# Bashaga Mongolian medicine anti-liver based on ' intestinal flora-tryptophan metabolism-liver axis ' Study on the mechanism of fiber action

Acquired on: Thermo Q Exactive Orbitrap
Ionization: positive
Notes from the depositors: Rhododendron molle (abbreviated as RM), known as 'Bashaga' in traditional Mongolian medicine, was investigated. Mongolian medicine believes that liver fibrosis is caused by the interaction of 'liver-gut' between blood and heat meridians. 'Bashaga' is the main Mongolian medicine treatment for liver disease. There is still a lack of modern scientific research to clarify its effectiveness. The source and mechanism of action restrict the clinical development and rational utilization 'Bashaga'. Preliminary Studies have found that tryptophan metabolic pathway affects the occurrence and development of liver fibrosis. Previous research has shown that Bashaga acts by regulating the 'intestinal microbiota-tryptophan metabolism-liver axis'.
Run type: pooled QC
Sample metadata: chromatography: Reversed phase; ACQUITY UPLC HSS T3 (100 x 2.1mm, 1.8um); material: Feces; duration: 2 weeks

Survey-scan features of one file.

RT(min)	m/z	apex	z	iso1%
11.03	207.1747	5.1e5	-	-
11.03	147.1170	4.4e5	-	-
11.03	135.1170	4.3e5	-	-
11.03	119.0860	4.2e5	-	-
11.03	123.1171	4.0e5	-	-
11.03	504.4413	3.7e5	-	-
11.03	261.2215	3.3e5	-	-
11.03	121.1016	3.2e5	-	-
11.03	417.2093	2.9e5	-	-
11.07	501.3765	1.8e6	-	-
11.07	175.1485	1.4e6	-	-
11.07	229.1952	1.3e6	-	-
11.07	233.1902	1.1e6	-	-
11.07	191.1795	1.1e6	-	-
11.07	205.1953	1.0e6	-	-
11.07	257.2264	9.9e5	-	-
11.07	215.1795	9.1e5	-	-
11.07	219.1744	8.7e5	-	-
11.07	163.1483	8.3e5	-	-
11.07	118.0655	5.5e5	-	-
11.07	630.4784	4.2e5	-	-
11.07	737.5015	3.7e5	-	-
11.07	475.3404	3.3e5	-	-
11.07	271.2421	3.2e5	-	-
11.07	665.4962	2.7e5	-	-
11.10	452.3950	2.2e6	-	-
11.10	413.3241	2.0e6	-	-
11.10	457.3502	1.9e6	-	-
11.10	369.2978	1.3e6	-	-
11.10	429.3366	9.7e5	-	-
11.10	391.3422	9.1e5	-	-
11.10	408.3685	8.0e5	-	-
11.10	661.4067	6.6e5	-	-
11.10	201.2348	5.8e5	-	-
11.10	427.3207	3.5e5	-	-
11.10	470.2762	2.8e5	-	-
11.10	101.0351	2.6e5	-	-
11.14	397.3833	2.3e6	1	32
11.14	445.3315	1.5e6	-	-
11.14	430.3315	9.0e5	-	-
11.17	633.5061	5.3e5	1	60
11.17	333.2791	2.5e5	-	-
11.21	395.2206	1.0e6	-	-
11.21	603.4983	6.7e5	-	-
11.21	631.4557	6.5e5	-	-
11.21	611.4291	6.5e5	1	56
11.21	635.4862	6.0e5	1	38
11.21	573.4513	6.0e5	-	-
11.21	165.0913	5.4e5	-	-
11.21	473.3995	4.6e5	-	-
11.21	603.4607	3.6e5	-	-
11.21	248.1495	2.7e5	-	-
11.21	411.3261	2.7e5	-	-
11.21	513.3557	2.4e5	-	-
11.21	623.4643	2.4e5	-	-
11.21	556.3127	1.9e5	-	-
11.21	369.2615	1.8e5	-	-
11.25	396.3477	1.6e6	-	-
11.25	354.3369	1.2e6	-	-
11.25	677.4979	9.2e5	-	-
11.25	330.2641	7.3e5	-	-
11.25	641.4387	6.9e5	1	50
11.25	638.5355	5.9e5	-	-
11.25	571.4724	3.7e5	-	-
11.25	309.2426	3.0e5	-	-
11.25	779.3669	2.5e5	-	-
11.25	413.3785	2.4e5	-	-
11.25	675.3200	1.8e5	-	-
11.28	647.4859	2.2e6	1	44
11.28	201.2354	6.3e5	-	-
11.28	589.4471	4.8e5	-	-
11.28	432.7689	3.0e5	-	-
11.28	519.2782	2.2e5	-	-
11.32	200.2278	1.7e6	-	-
11.32	259.2058	1.5e6	-	-
11.32	175.1484	1.1e6	-	-
11.32	604.5280	6.8e5	-	-
11.32	431.3889	3.4e5	-	-
11.32	440.2859	3.2e5	-	-
11.32	571.3977	3.0e5	-	-
11.32	687.5164	2.5e5	-	-
11.32	389.2147	1.9e5	-	-
11.35	631.4909	2.3e6	-	-
11.35	219.1745	1.9e6	-	-
11.35	611.4647	1.8e6	1	55
11.35	313.2527	1.8e6	-	-
11.35	413.3418	1.6e6	1	39
11.35	177.1640	1.5e6	-	-
11.35	643.4549	1.2e6	-	-
11.35	384.3475	1.0e6	1	30
11.35	130.1546	8.1e5	-	-
11.35	689.4957	6.6e5	1	59
11.35	584.4220	6.0e5	1	55
11.35	605.4761	6.0e5	1	41
11.35	490.3893	5.1e5	-	-
11.35	445.2777	4.4e5	-	-
11.35	514.4836	3.8e5	-	-
11.35	609.4492	3.3e5	-	-
11.35	601.4443	3.1e5	-	-
11.35	663.4815	2.1e5	-	-
11.35	688.4848	2.0e5	-	-
11.35	205.0863	1.8e5	-	-
11.39	556.5305	2.3e6	1	44
11.39	483.3820	2.2e6	1	36
11.39	440.3263	1.7e6	-	-
11.39	591.4607	1.7e6	1	35
11.39	578.5124	1.5e6	1	32
11.39	340.2849	1.5e6	-	-
11.39	453.3341	1.5e6	1	34
11.39	380.2096	1.3e6	-	-
11.39	419.3522	9.7e5	-	-
11.39	601.4794	7.5e5	-	-
11.39	625.4443	5.3e5	-	-
11.39	382.2050	5.3e5	-	-
11.39	573.4134	5.2e5	-	-
11.39	397.3484	5.1e5	-	-
11.39	630.4788	4.7e5	-	-
11.39	395.3311	4.5e5	-	-
11.39	369.3271	3.8e5	-	-
11.39	431.1892	3.1e5	-	-
11.39	473.3092	3.1e5	-	-
11.39	626.4831	3.1e5	-	-
11.39	627.4953	2.9e5	-	-
11.39	623.4280	2.5e5	-	-
11.39	557.4579	2.4e5	-	-
11.39	685.5008	2.2e5	-	-
11.42	469.3293	1.4e6	1	28
11.42	429.3365	1.1e6	-	-
11.42	455.3136	6.5e5	-	-
11.42	371.2407	5.9e5	-	-
11.42	354.1912	4.5e5	-	-
11.42	379.2999	4.5e5	-	-
11.42	541.3870	2.7e5	-	-
11.42	315.1781	1.9e5	-	-
11.42	158.1542	1.8e5	-	-
11.46	479.3501	1.2e6	1	45
11.46	439.3576	1.2e6	-	-
11.46	201.2352	7.0e5	-	-
11.46	587.4101	6.8e5	-	-
11.46	644.4589	6.1e5	-	-
11.46	435.3240	4.9e5	-	-
11.46	427.3195	4.4e5	-	-
11.46	606.5100	4.3e5	-	-
11.46	357.1475	3.9e5	-	-
11.46	501.3556	3.8e5	-	-
11.46	162.1127	3.8e5	-	-
11.46	442.3015	3.3e5	-	-
11.46	401.3415	2.8e5	-	-
11.46	717.3960	2.8e5	-	-
11.46	661.5006	2.6e5	-	-
11.46	781.5278	2.4e5	-	-
11.46	630.5070	2.4e5	-	-
11.46	243.0841	2.4e5	-	-
11.46	630.4419	2.4e5	-	-
11.46	158.0966	2.2e5	-	-
11.46	640.5147	2.2e5	-	-
11.46	514.3230	2.1e5	-	-
11.46	359.1679	2.1e5	-	-
11.46	646.5023	1.9e5	-	-
11.46	635.2891	1.6e5	-	-
11.46	200.2618	1.6e5	-	-
11.49	645.4125	1.4e6	1	53
11.49	447.3472	1.4e6	1	31
11.49	584.3587	1.1e6	-	-
11.49	632.4944	8.4e5	-	-
11.49	628.4638	6.9e5	-	-
11.49	625.5028	4.7e5	-	-
11.49	230.1402	4.7e5	-	-
11.49	357.2790	3.2e5	-	-
11.49	126.0665	3.2e5	-	-
11.49	600.4160	3.1e5	-	-
11.49	696.5261	3.0e5	-	-
11.49	657.4340	2.9e5	-	-
11.49	291.2321	2.7e5	-	-
11.49	658.4729	2.7e5	-	-
11.49	659.4843	2.3e5	-	-
11.49	385.2562	2.2e5	-	-
11.49	103.9560	2.0e5	-	-
11.49	245.2312	1.9e5	-	-
11.49	341.2669	1.9e5	-	-
11.49	585.4510	1.8e5	-	-
11.53	483.3451	1.4e6	-	-
11.53	429.3738	1.3e6	1	40
11.53	455.3502	8.6e5	-	-
11.53	457.3316	7.3e5	-	-
11.53	512.3795	2.8e5	-	-
11.53	369.3518	2.7e5	-	-
11.53	221.0123	2.6e5	-	-
11.53	409.3103	2.3e5	-	-
11.53	609.5098	2.2e5	-	-
11.53	331.2676	1.9e5	-	-
11.56	284.2951	2.2e6	-	-
11.56	415.3574	4.3e5	-	-
11.56	461.3624	2.4e5	-	-
11.56	360.8576	1.8e5	-	-
11.56	477.3580	1.6e5	-	-
11.60	613.4803	1.0e6	1	44
11.60	423.3624	6.0e5	-	-
11.60	595.4902	4.9e5	-	-
11.60	544.5089	3.3e5	-	-
